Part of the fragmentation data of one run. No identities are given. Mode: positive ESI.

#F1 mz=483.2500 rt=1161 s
299.1150 8
370.1190 7
377.2440 7
423.1951 32
424.0930 8
429.1951 8
435.4120 7
436.2621 19
437.1481 14
438.1871 10
439.2570 15
440.1951 12
447.2170 21
454.1400 15
455.1931 10
464.2851 40
465.2961 100
466.1801 33

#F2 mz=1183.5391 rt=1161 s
488.1880 11
573.3730 9
582.2841 13
601.2841 24
735.4131 9
769.2720 27
882.3831 32
995.4351 25
996.4301 11
1036.4360 9
1052.5081 20
1054.5741 12
1070.4670 20
1137.5811 10
1155.5190 34
1156.5830 11
1165.5090 100
1166.5391 34

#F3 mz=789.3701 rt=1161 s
318.1291 4
488.2071 5
573.3130 31
574.2391 9
601.2991 100
602.3561 30
771.3271 4

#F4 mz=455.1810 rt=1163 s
157.1030 7
214.1851 10
241.1041 18
242.0840 14
254.1011 80
255.0960 10
322.2180 21
369.1190 28
381.1441 17
385.0651 10
387.1371 95
388.0831 19
399.1211 63
400.1771 16
427.2061 39
428.1841 14
437.2180 100
438.1900 36

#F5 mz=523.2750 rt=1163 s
265.9871 8
309.1291 25
310.0460 7
322.1860 47
323.1251 7
437.1711 9
449.0740 7
453.0941 15
454.2111 17
455.2271 93
456.2431 20
467.1671 100
468.2240 26
487.2760 12
495.2600 18
496.2851 7
505.3161 39
506.2191 9

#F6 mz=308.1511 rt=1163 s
237.0690 100
238.0220 13
255.0771 10
290.1371 11

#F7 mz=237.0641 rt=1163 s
209.1421 100
210.0790 11
227.0911 29

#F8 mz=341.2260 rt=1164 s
133.0431 5
203.1101 5
235.1420 4
239.2560 4
253.1560 7
268.2521 6
280.2570 5
283.0690 6
297.0851 6
298.9930 4
309.9410 5
312.1771 9
313.0811 26
314.1880 15
322.3300 20
323.2250 100
324.1490 26
324.8860 4

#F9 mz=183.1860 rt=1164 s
70.0321 6
127.1321 15
138.0791 93
138.9891 10
155.1870 100
156.1671 8

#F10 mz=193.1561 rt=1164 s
70.0731 28
105.1121 32
107.1141 23
119.1220 9
133.0431 12
135.0381 7
137.1110 5
138.1221 12
149.0911 8
150.1111 6
151.0381 13
152.1061 15
164.1981 13
165.0660 38
166.0950 30
175.0971 100
176.0390 7
179.0150 6

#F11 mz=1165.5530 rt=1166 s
452.1800 20
453.2220 10
488.2691 41
565.3301 47
566.2911 9
573.2480 38
601.3320 100
602.3151 26
735.3500 9
854.3351 12
882.3580 48
883.3911 16
995.4180 50
996.5381 26
1052.4711 98
1053.4331 32
1147.4410 13
1148.4370 11

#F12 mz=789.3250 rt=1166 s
431.1420 4
488.2120 9
573.2560 26
574.3771 9
601.2940 100
602.3030 27

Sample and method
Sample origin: Trichophyton erinacei
Acquired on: Orbitrap Fusion
Medium: Sabouraud dextrose broth
Extract: HP-20 resin, acetone eluate
Material: culture broth extract
Strain: IMI 101051
Project: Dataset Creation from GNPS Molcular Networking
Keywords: Hedgehog, Trichophyton, Benzylpenicillin
Accession: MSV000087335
